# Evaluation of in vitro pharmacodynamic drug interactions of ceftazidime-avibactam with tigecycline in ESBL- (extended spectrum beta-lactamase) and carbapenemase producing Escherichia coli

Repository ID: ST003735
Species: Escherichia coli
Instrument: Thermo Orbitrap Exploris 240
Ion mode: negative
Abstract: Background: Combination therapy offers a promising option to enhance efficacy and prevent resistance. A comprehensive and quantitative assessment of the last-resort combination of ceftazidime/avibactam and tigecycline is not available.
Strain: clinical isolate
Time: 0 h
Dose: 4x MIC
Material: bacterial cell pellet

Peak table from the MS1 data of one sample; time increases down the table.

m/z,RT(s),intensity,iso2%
373.0111,531,1.2e7,4
291.0076,531,1.0e7,-
537.0168,531,7.0e6,5
701.0224,531,2.8e6,-
223.0201,532,6.0e7,1
455.0140,532,9.8e6,-
143.0213,532,3.0e6,-
209.0045,532,2.4e6,-
141.0171,532,3.5e8,-
470.0329,532,1.6e7,-
619.0194,532,4.3e6,7
387.0268,533,1.9e8,2
305.0232,533,1.7e8,2
551.0324,533,8.5e7,4
633.0351,533,4.7e7,5
797.0411,533,1.0e7,-
61.2264,533,3.4e6,-
838.0425,533,2.6e6,-
715.0380,534,2.8e7,6
879.0439,534,4.7e6,7
469.0296,534,1.3e8,-
60.0173,535,3.6e6,-
141.0139,535,3.3e6,-
471.0341,535,3.4e6,-
141.0206,535,2.9e6,-
142.0204,537,1.5e7,-
141.0171,538,3.2e8,-
60.0174,538,3.3e6,-
141.0171,544,2.2e8,-
60.0173,545,3.2e6,-
60.0173,548,3.5e6,-
204.0677,551,4.1e6,-
122.0646,551,3.6e6,-
127.0015,552,5.1e6,-
265.0751,553,2.8e6,4
60.0174,553,3.3e6,-
60.0174,555,3.0e6,-
221.0309,556,3.0e6,7
60.0173,556,3.1e6,-
127.0015,562,3.5e6,-
61.9884,566,3.3e6,-
60.0173,568,2.9e6,-
141.0171,569,3.3e7,-
146.9661,569,2.9e6,-
60.0173,570,2.7e6,-
61.9885,570,3.8e6,-
60.0173,572,2.8e6,-
146.9661,572,3.2e6,-
60.0173,572,2.8e6,-
61.9884,573,3.8e6,-
61.9884,575,3.9e6,-
60.0173,575,2.7e6,-
146.9661,576,3.8e6,-
60.0174,578,2.6e6,-
141.0171,580,2.2e7,-
61.9884,580,3.9e6,-
61.9884,583,4.1e6,-
146.9661,584,4.8e6,-
60.0173,585,2.6e6,-
61.9884,586,4.9e6,-
146.9661,587,5.2e6,-
60.0173,587,2.7e6,-
60.0174,588,2.6e6,-
146.9661,589,5.3e6,-
61.9884,590,5.1e6,-
146.9661,592,4.6e6,1
60.0173,595,2.6e6,-
60.0174,597,2.5e6,-
60.0173,598,2.7e6,-
61.9884,599,4.3e6,-
146.9661,599,4.3e6,-
60.0174,600,2.6e6,-
141.0171,603,1.2e7,-
60.0173,603,2.6e6,-
61.9884,606,4.2e6,-
108.0425,608,3.1e6,-
60.0173,609,2.7e6,-
61.9884,610,5.2e6,-
146.9661,610,2.9e6,-
108.0425,610,4.6e6,-
60.0173,612,2.7e6,-
61.9884,615,4.7e6,-
60.0173,615,2.6e6,-
61.9884,617,5.0e6,-
60.0174,617,2.6e6,-
61.9884,619,4.6e6,-
60.0174,620,2.6e6,-
141.0171,622,8.5e6,-
61.9884,622,5.0e6,-
146.9661,623,2.8e6,-
61.9884,627,5.1e6,-
61.9884,629,5.1e6,-
141.0171,630,7.6e6,-
61.9884,630,5.3e6,-
60.0173,630,2.6e6,-
61.9884,633,5.1e6,-
146.9661,633,2.6e6,-
61.9884,635,5.0e6,-
60.0173,636,2.5e6,-
61.9884,638,5.1e6,-
